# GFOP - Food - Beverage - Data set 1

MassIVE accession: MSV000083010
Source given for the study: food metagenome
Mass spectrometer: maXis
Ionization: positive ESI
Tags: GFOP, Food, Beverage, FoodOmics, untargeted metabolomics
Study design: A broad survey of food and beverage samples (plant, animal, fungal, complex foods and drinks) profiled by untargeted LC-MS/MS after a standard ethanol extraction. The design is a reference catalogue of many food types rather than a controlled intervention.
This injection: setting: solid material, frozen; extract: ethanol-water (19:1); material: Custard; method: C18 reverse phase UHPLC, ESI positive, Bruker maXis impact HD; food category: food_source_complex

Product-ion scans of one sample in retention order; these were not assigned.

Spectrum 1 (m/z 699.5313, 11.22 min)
123.1173:2 145.0947:2 184.0788:5 273.1959:9 274.2001:2 289.1836:3 291.2010:3 293.2171:6 295.2308:2 317.2170:2 381.3098:4 383.3251:5 384.3278:4 405.3013:2 407.3317:2 409.3430:8 411.3582:2 415.2577:3 417.2753:3 419.2886:2 421.3032:2 583.4535:2 611.4815:7 612.4898:3 613.5002:3 696.5030:4 697.5198:23 699.5344:100

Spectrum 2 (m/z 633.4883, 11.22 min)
109.1051:17 264.2736:10 313.2776:20 314.2884:9 321.2101:10 321.2473:100 322.2543:24 323.2614:9 335.2761:9 337.2835:9 355.2949:12 356.2993:9 377.2759:39 383.3240:9 461.3760:9 474.3222:19 493.4266:11 530.3923:24 586.4496:18 630.1115:11 631.5063:47

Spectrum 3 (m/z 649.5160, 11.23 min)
265.1830:6 266.1891:2 267.1977:2 293.2165:8 294.2203:1 295.2311:2 321.2480:9 322.2504:1 327.2609:4 353.2771:3 355.2923:6 356.2963:2 381.3072:2 383.3281:3 391.2555:4 393.2749:2 409.3432:2 419.2859:2 421.3028:2 447.3175:3 537.4660:2 539.4799:2 559.4466:9 560.4518:3 561.4578:5 608.4318:2 647.5016:100 649.5160:73

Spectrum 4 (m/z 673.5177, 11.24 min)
184.0780:4 265.1831:2 293.2151:2 319.2323:10 320.2366:2 321.2490:3 337.2831:2 353.2794:4 355.2925:6 356.2961:2 381.3076:3 382.3145:2 391.2544:2 393.2699:2 407.3261:1 409.3424:3 410.3446:1 445.3040:5 446.3071:1 447.3182:1 547.4849:2 548.4899:1 565.4960:1 585.4648:6 586.4645:3 587.4742:2 671.5052:5 673.5179:100

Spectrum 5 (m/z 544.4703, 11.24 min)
71.0879:6 95.0869:4 99.0830:22 109.1027:4 137.1374:5 155.1469:5 211.2105:8 239.2393:11 271.1975:77 272.2021:8 293.1790:8 299.2293:34 300.2303:4 321.2123:8 327.2621:7 355.2920:17 356.2961:4 383.3255:18 411.3557:100 412.3630:20 433.3398:18 439.3868:11 461.3733:3

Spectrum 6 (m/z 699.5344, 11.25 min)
135.1202:1 184.0765:3 245.2325:1 273.1936:6 274.1976:2 293.2166:12 294.2180:3 295.2325:2 317.2176:2 381.3135:5 383.3236:4 407.3260:8 408.3243:1 409.3408:4 410.3415:2 419.2916:4 420.2887:2 421.2975:4 429.3105:2 443.2895:2 573.4923:2 611.4784:7 612.4918:4 613.4882:3 614.4973:2 633.5194:2 697.5162:7 699.5328:100

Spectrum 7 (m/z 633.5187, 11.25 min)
95.0894:1 109.1043:1 149.1373:1 239.2390:1 299.2704:1 313.2816:5 314.2833:1 321.2480:20 322.2505:4 323.2591:2 339.2971:1 353.2772:1 355.2904:1 356.3033:1 377.2753:8 378.2814:3 439.3930:1 517.3928:1 631.4661:1 631.5103:2 633.5207:100

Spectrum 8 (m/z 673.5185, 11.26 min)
95.0875:1 109.1037:2 184.0770:4 293.2140:2 319.2324:15 320.2342:3 321.2479:3 337.2811:3 339.3026:1 353.2734:3 355.2938:13 356.2961:3 381.3086:2 391.2572:2 407.3284:3 409.3418:3 445.3028:7 446.3064:2 447.3235:2 475.3513:2 547.4817:3 557.4299:2 563.4817:2 585.4626:9 586.4709:4 587.4811:3 671.5082:3 673.5178:100

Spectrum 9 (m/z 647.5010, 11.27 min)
109.1036:2 118.0897:7 211.2076:3 265.1866:9 267.1960:2 293.2179:10 295.2341:4 327.2620:3 328.2614:3 353.2751:3 355.2922:28 356.2950:5 381.3073:5 383.3243:8 384.3307:3 391.2524:7 393.2695:3 409.3358:3 411.3545:4 421.3035:4 423.3201:3 493.4325:2 559.4521:10 560.4661:3 561.4656:2 563.4802:4 645.4835:3 647.5005:100

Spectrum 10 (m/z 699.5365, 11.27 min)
95.0879:7 123.1198:5 184.0785:7 273.1990:10 293.2146:11 299.2101:10 309.2858:5 311.2684:9 313.2761:5 317.2098:5 381.3113:9 383.3261:9 407.3249:7 408.3279:5 409.3455:7 419.2858:6 420.3005:4 549.5032:6 550.5010:6 558.8500:5 593.5295:6 611.4857:9 696.5009:5 697.5090:7 699.5331:100

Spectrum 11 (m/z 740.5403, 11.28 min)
95.0901:4 109.1035:3 121.1055:4 123.1200:3 135.1286:2 149.1353:3 163.1516:2 263.2429:8 283.2729:3 306.2859:7 309.2883:6 310.2869:4 337.2798:5 338.2886:2 575.4426:2 599.4050:2 599.5186:100 600.5233:42 601.5274:13 602.5310:3 737.5240:3 738.1519:37 738.4844:48 738.8164:29

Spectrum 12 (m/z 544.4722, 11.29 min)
83.0898:9 85.1036:10 127.1148:26 155.1455:15 211.2130:11 239.2425:9 271.1976:98 272.2004:13 293.1799:11 299.2316:40 300.2313:14 305.1447:7 321.2103:10 327.2605:13 355.2937:37 383.3228:38 384.3320:14 439.3877:100 440.3925:25 461.3679:15

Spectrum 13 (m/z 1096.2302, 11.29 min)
89.0617:2 133.0892:6 177.1169:2 283.2705:5 284.2766:1 309.2878:46 310.2903:10 335.3024:1 353.3146:2 437.2519:1 437.3753:1 439.3899:2 481.2708:1 525.2966:2 569.3289:2 613.3541:2 657.3820:2 701.4111:1 1008.6711:2 1009.1906:2 1016.6796:3 1017.1757:3 1017.6787:2 1092.7236:3 1093.2458:4 1093.7427:5 1094.2513:3 1096.2305:100

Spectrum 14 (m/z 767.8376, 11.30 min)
81.0732:1 91.0553:2 107.0899:2 117.0707:3 123.1205:2 133.0963:2 135.1195:1 145.1072:3 147.1216:2 149.1357:2 161.1380:2 201.1725:2 239.2429:4 282.2856:4 283.2697:3 309.2884:17 310.2911:6 313.2816:6 354.2885:6 355.2914:1 385.2842:3 623.5199:100 624.5216:74 625.5264:19 626.5314:2 752.8166:2 765.5542:2 767.8346:47

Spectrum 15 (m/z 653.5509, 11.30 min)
95.0882:6 109.1033:7 132.1022:5 137.1333:5 145.0928:8 151.1522:7 211.2105:15 285.2486:8 339.2996:14 353.2815:13 355.2933:100 356.2968:27 379.2959:8 381.3017:11 382.3130:5 383.3237:16 384.3333:5 407.3261:29 408.3288:9 409.3380:13 410.3380:6 425.3321:7 519.4536:6 547.4855:24 548.4899:14 563.4812:6 650.5226:34 651.5214:14

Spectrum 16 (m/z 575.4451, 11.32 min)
109.1029:1 127.1167:6 128.1161:2 135.1210:2 265.2617:2 271.1988:12 272.2022:3 293.1811:8 294.1824:2 299.2258:1 375.2605:1 381.3073:1 409.3420:6 410.3482:2 431.3248:5 432.3259:3 437.3630:2 438.3751:1 459.3572:1 465.4087:18 466.4117:7 487.3915:8 488.3823:1 575.4438:100

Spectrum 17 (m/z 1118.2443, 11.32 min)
89.0634:1 133.0886:3 177.1171:1 265.2573:1 283.2720:3 309.2871:36 310.2909:7 311.2934:1 349.1918:1 353.3131:2 437.2512:1 481.2765:1 525.3088:1 569.3342:1 613.3572:1 613.4506:1 657.3823:1 745.5278:1 1030.1959:1 1030.6882:1 1038.6877:2 1039.1974:2 1106.7478:1 1114.7379:1 1115.2605:3 1115.7682:5 1116.2634:4 1118.2444:100

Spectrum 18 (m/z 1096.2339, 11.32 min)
89.0621:1 133.0897:3 177.1165:1 243.1265:1 283.2732:2 309.2874:36 310.2907:9 311.2982:1 335.3082:1 353.3159:1 437.2496:1 481.2737:1 525.3046:2 569.3276:2 613.3564:2 657.3880:1 657.4719:1 701.4167:1 701.4982:1 833.5839:1 1016.6826:1 1017.1872:1 1061.2098:1 1092.2356:1 1093.2458:3 1093.7444:3 1094.2549:2 1096.2327:100

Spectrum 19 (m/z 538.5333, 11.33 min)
252.2755:10 253.2738:2 256.2713:3 264.2762:100 265.2809:20 266.2809:2 282.2875:24 283.2921:5 502.5135:2 520.5235:3 521.5195:2 535.4495:2 536.4456:2

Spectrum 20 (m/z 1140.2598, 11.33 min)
89.0631:1 133.0901:3 177.1153:1 265.2608:1 283.2722:1 309.2878:38 310.2909:8 311.2961:2 349.1937:1 353.3152:1 437.2529:1 525.3036:1 569.3292:2 569.4135:1 613.3568:2 657.3867:1 657.4794:1 701.4084:1 1052.2020:2 1052.7079:1 1053.1973:1 1060.7062:1 1061.1995:1 1061.7109:1 1137.2841:3 1137.7863:5 1138.2832:3 1140.2583:100

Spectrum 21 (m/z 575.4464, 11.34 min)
71.0527:1 95.0920:1 99.0852:1 107.0878:1 121.1043:2 123.1202:2 127.1168:6 128.1210:2 155.1474:1 183.1788:1 265.2605:1 271.1992:14 272.2006:3 293.1807:7 294.1842:1 297.2109:1 299.2291:1 409.3438:8 410.3440:1 431.3297:3 437.3754:2 459.3672:1 465.4102:11 466.4099:4 487.3905:6 488.3978:1 493.4392:3 575.4461:100

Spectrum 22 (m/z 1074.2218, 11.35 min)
89.0623:2 133.0905:3 177.1175:1 265.2611:1 283.2716:2 309.2889:38 310.2924:10 311.2965:1 353.3181:1 393.2232:1 437.2495:1 481.2765:1 525.3090:1 525.3898:1 569.3329:1 569.4191:1 613.3627:1 613.4473:1 657.4749:1 701.4954:1 745.5311:1 1062.7296:1 1063.2390:1 1063.7288:1 1071.2413:4 1071.7432:5 1072.2424:4 1074.2208:100

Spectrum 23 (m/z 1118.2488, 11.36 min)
89.0628:1 133.0898:2 177.1165:2 265.2612:1 309.2891:39 310.2922:8 311.2958:1 349.1906:1 353.3180:1 375.2114:1 393.2219:1 437.2517:1 481.2743:1 525.3055:1 569.3367:2 569.4214:1 613.3583:1 613.4479:1 657.3948:1 657.4746:1 701.5034:1 833.5834:1 1030.6942:1 1107.7598:1 1115.2698:4 1115.7722:4 1116.2709:3 1118.2484:100

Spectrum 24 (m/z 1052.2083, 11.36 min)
89.0632:1 133.0888:3 177.1169:1 265.2611:1 283.2707:1 309.2890:39 310.2928:8 311.2936:1 349.1958:1 353.3175:1 393.2231:1 441.3737:1 481.2770:1 525.3063:1 569.3339:2 569.4196:1 613.3589:1 613.4448:1 657.3951:1 657.4780:1 701.5016:1 745.5265:1 1040.7217:1 1041.7205:1 1049.2258:3 1049.7250:5 1050.2323:3 1052.2080:100

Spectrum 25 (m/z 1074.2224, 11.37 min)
89.0629:2 133.0906:3 177.1171:1 265.2618:1 283.2740:1 309.2896:37 310.2928:8 311.2986:1 353.3147:1 393.2229:1 437.2494:1 481.2781:1 525.3042:1 569.3332:2 569.4206:1 613.3647:1 613.4513:1 657.3889:1 657.4739:1 701.5078:1 745.5305:1 789.5610:1 833.5827:1 1063.2343:1 1071.2454:3 1071.7463:5 1072.2484:3 1074.2239:100

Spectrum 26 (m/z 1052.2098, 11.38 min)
89.0635:1 133.0895:2 177.1164:1 265.2621:1 283.2718:1 309.2897:32 310.2929:8 311.2948:1 353.3197:1 393.2237:1 437.2535:1 481.2750:1 525.3049:1 525.3877:1 569.3328:1 613.3622:1 613.4446:1 657.4800:1 701.5011:1 745.5294:1 789.5605:1 1017.1865:1 1040.7148:1 1041.2142:1 1049.2292:3 1049.7301:4 1050.2300:2 1052.2107:100

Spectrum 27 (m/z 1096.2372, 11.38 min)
133.0899:3 177.1191:1 265.2612:1 305.1676:1 309.2230:1 309.2896:34 310.2923:7 311.2943:1 353.3192:1 393.2224:1 437.2551:1 481.2784:1 525.3079:1 569.3364:1 569.4202:1 613.3591:2 613.4530:1 657.3880:1 657.4735:1 701.4114:1 701.5044:1 745.5330:1 789.5523:1 833.5858:1 1093.2607:3 1093.7588:4 1094.2612:3 1096.2383:100

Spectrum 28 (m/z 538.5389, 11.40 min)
236.2460:2 252.2779:12 253.2801:2 256.2731:1 264.2780:100 265.2816:20 266.2847:2 282.2896:15 283.2922:3 502.5168:1 520.5298:3 521.5305:1

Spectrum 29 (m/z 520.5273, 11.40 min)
82.0691:1 236.2451:2 252.2777:11 253.2825:3 256.2732:2 264.2782:100 265.2810:22 266.2844:2 282.2882:16 283.2920:2 520.5206:1

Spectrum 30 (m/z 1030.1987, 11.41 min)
89.0629:1 133.0907:3 177.1185:1 265.2624:1 283.2713:1 309.2897:36 310.2937:9 311.2997:1 393.2268:1 437.2522:1 481.2809:1 525.3100:1 525.3946:1 569.3369:1 569.4304:1 613.3655:1 613.4483:1 701.5016:1 789.5636:1 1027.2245:2 1027.7203:3 1028.2217:2 1030.1995:100
